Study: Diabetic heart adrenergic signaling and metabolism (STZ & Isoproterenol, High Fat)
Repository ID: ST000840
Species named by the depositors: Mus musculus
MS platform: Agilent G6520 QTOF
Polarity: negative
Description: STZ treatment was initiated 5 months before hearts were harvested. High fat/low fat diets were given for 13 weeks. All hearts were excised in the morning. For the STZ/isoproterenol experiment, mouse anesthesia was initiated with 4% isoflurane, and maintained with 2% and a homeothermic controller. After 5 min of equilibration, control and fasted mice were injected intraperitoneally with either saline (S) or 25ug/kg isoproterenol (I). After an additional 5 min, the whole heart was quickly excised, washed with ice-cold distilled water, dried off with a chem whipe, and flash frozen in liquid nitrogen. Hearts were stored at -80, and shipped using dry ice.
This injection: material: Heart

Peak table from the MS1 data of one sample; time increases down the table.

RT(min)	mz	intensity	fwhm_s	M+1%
32.27	174.958	9.1e2	12	-
32.27	141.017	8.1e2	57	-
32.29	636.213	8.6e2	45	-
32.31	316.883	1.1e3	32	26
32.32	330.922	1.3e3	29	24
32.34	177.043	1.5e3	96	-
32.34	159.847	1.1e3	51	-
32.34	711.937	8.5e2	18	-
32.37	389.309	1.0e3	66	-
32.39	345.093	9.9e2	11	-
32.39	380.975	8.1e2	23	-
32.39	487.284	7.2e2	8	-
32.41	198.956	1.6e3	167	-
32.42	249.038	1.3e3	40	-
32.44	263.012	1.3e3	6	-
32.44	202.056	8.2e2	83	-
32.44	330.975	7.6e2	31	-
32.44	265.030	7.0e2	16	-
32.45	367.245	1.3e3	85	38
32.45	120.039	1.2e3	33	-
32.47	330.922	1.2e3	96	-
32.50	209.071	7.8e2	43	-
32.52	292.893	1.0e3	49	-
32.52	284.272	7.9e2	12	-
32.54	263.010	1.5e3	65	-
32.54	274.054	1.1e3	96	-
32.55	599.236	1.2e3	53	-
32.55	465.134	1.2e3	6	-
32.59	327.028	1.0e3	39	-
32.59	316.883	9.3e2	14	-
32.60	637.211	9.0e2	93	-
32.60	227.204	7.0e2	6	-
32.62	197.809	8.5e2	93	-
32.67	265.026	8.0e2	15	-
32.69	265.150	1.1e3	86	-
32.69	174.957	9.4e2	58	-
32.70	212.083	8.7e2	32	-
32.70	489.275	7.4e2	14	-
32.70	318.148	7.1e2	12	-
32.74	193.056	1.0e3	55	-
32.79	248.977	1.4e3	12	-
32.79	330.977	7.8e2	10	-
32.80	274.884	8.3e2	19	-
32.80	156.951	8.0e2	16	-
32.82	173.961	9.4e2	7	-
32.82	256.238	7.2e2	26	-
32.82	444.133	7.0e2	10	-
32.84	392.292	1.3e3	108	-
32.84	938.990	9.3e2	6	-
32.87	465.130	1.4e3	42	-
32.89	599.238	1.2e3	15	-
32.89	316.881	9.5e2	8	-
32.89	230.918	8.2e2	79	-
32.89	265.028	7.5e2	25	-
32.89	325.190	7.4e2	16	-
32.90	230.986	7.4e2	27	-
32.90	291.101	6.9e2	8	-
32.95	345.092	1.0e3	28	-
32.97	248.975	1.5e3	31	-
32.99	265.149	1.2e3	94	-
32.99	120.036	9.4e2	22	-
33.00	316.885	9.2e2	10	-
33.00	273.886	7.5e2	38	-
33.02	235.001	8.0e2	22	-
33.02	156.949	7.2e2	20	-
33.07	132.869	1.0e3	29	-
33.10	195.908	1.4e3	154	-
33.10	274.053	1.0e3	34	-
33.12	161.844	1.3e3	211	-
33.12	318.151	7.5e2	15	-
33.13	257.925	1.4e3	39	-
33.13	316.881	9.1e2	5	-
33.15	637.211	9.5e2	44	-
33.17	396.865	7.6e2	11	-
33.18	316.884	1.1e3	41	-
33.18	202.055	7.7e2	19	-
33.18	276.933	7.6e2	5	-
33.20	465.140	1.1e3	15	-
33.20	380.977	7.4e2	30	-
33.23	327.026	8.6e2	10	-
33.25	430.978	7.4e2	41	-
33.25	291.102	6.9e2	8	-
33.25	318.886	6.9e2	29	-
33.27	280.988	7.9e2	19	-
33.27	171.137	6.9e2	15	-
33.28	329.290	1.1e3	52	-
33.28	330.979	7.7e2	19	-
33.33	156.951	7.7e2	37	-
33.37	292.891	1.0e3	20	-
33.38	389.309	1.0e3	62	-
33.43	444.138	7.6e2	64	-
33.43	230.990	6.9e2	7	-
33.45	235.000	7.8e2	36	-
33.48	274.054	1.1e3	59	-
33.48	259.923	1.0e3	18	-
33.48	120.039	8.1e2	30	-
33.50	407.157	6.8e2	51	-
33.55	257.926	1.3e3	89	-
33.55	192.912	6.9e2	25	-
33.57	234.925	1.3e3	32	-
33.57	600.238	8.3e2	75	-
33.57	171.138	7.0e2	38	-
33.60	202.055	8.1e2	27	-
33.60	339.034	7.3e2	78	-
33.62	276.933	6.8e2	36	-
33.63	193.056	9.7e2	42	-
33.67	636.211	8.6e2	66	-
33.68	253.018	7.3e2	11	-
33.68	380.976	7.1e2	31	-
33.70	519.113	9.8e2	135	-
33.72	141.017	8.4e2	44	-
33.73	260.923	9.5e2	7	-
33.73	174.957	9.2e2	88	-
33.75	177.042	1.1e3	27	-
33.75	292.892	8.4e2	59	-
33.80	263.011	9.3e2	11	-
33.80	259.924	8.1e2	13	-
33.80	212.085	7.6e2	11	-
33.80	318.882	7.3e2	21	-
33.86	314.908	1.1e3	42	-
33.88	465.134	1.4e3	81	-
33.88	265.029	8.6e2	14	-
33.88	180.993	6.9e2	10	-
33.90	259.922	8.9e2	27	-
33.90	193.055	7.9e2	10	-
33.91	253.022	7.4e2	44	-
33.98	199.804	7.9e2	7	-
33.98	188.941	7.4e2	62	-
33.98	287.912	7.1e2	36	-
34.00	235.001	7.8e2	6	-
34.00	396.864	7.5e2	14	-
34.03	327.029	1.2e3	73	-
34.05	345.090	1.1e3	43	-
34.06	234.922	9.0e2	5	-
34.08	202.053	7.4e2	17	-
34.08	265.026	7.2e2	4	-
34.13	193.055	1.0e3	17	-
34.15	176.897	1.3e3	7	-
34.15	407.161	8.1e2	32	-
34.15	230.987	7.4e2	46	-
34.15	227.203	7.3e2	100	-
34.15	209.936	7.0e2	6	-
34.23	422.232	1.1e3	308	-
34.23	327.031	1.0e3	12	-
34.23	318.150	7.3e2	70	-
34.25	336.897	1.4e3	8	-
34.30	177.043	1.4e3	50	-
34.30	235.001	7.8e2	21	-
34.31	273.884	6.9e2	50	-
34.33	274.057	9.1e2	18	-
34.35	345.097	8.4e2	12	-
34.36	422.229	9.2e2	12	-
34.38	209.071	7.7e2	84	-
34.39	263.008	1.4e3	34	-
34.41	234.924	1.1e3	38	-
34.41	290.059	7.6e2	8	-
34.43	327.033	7.9e2	10	-
34.44	195.908	1.5e3	65	-
34.49	422.234	8.8e2	12	-
34.49	280.985	7.8e2	6	-
34.51	330.923	1.2e3	40	-
34.53	318.884	7.3e2	24	-
34.58	327.030	9.8e2	25	-
34.63	345.094	8.0e2	6	-
34.63	156.953	7.3e2	11	-
34.64	230.914	7.7e2	10	-
34.64	314.906	7.6e2	19	-
34.68	249.039	1.5e3	143	-
34.74	198.960	9.5e2	6	-
34.84	193.056	1.1e3	34	-
34.88	330.925	8.8e2	9	-
34.89	314.911	7.1e2	7	-
34.91	302.930	8.8e2	22	-
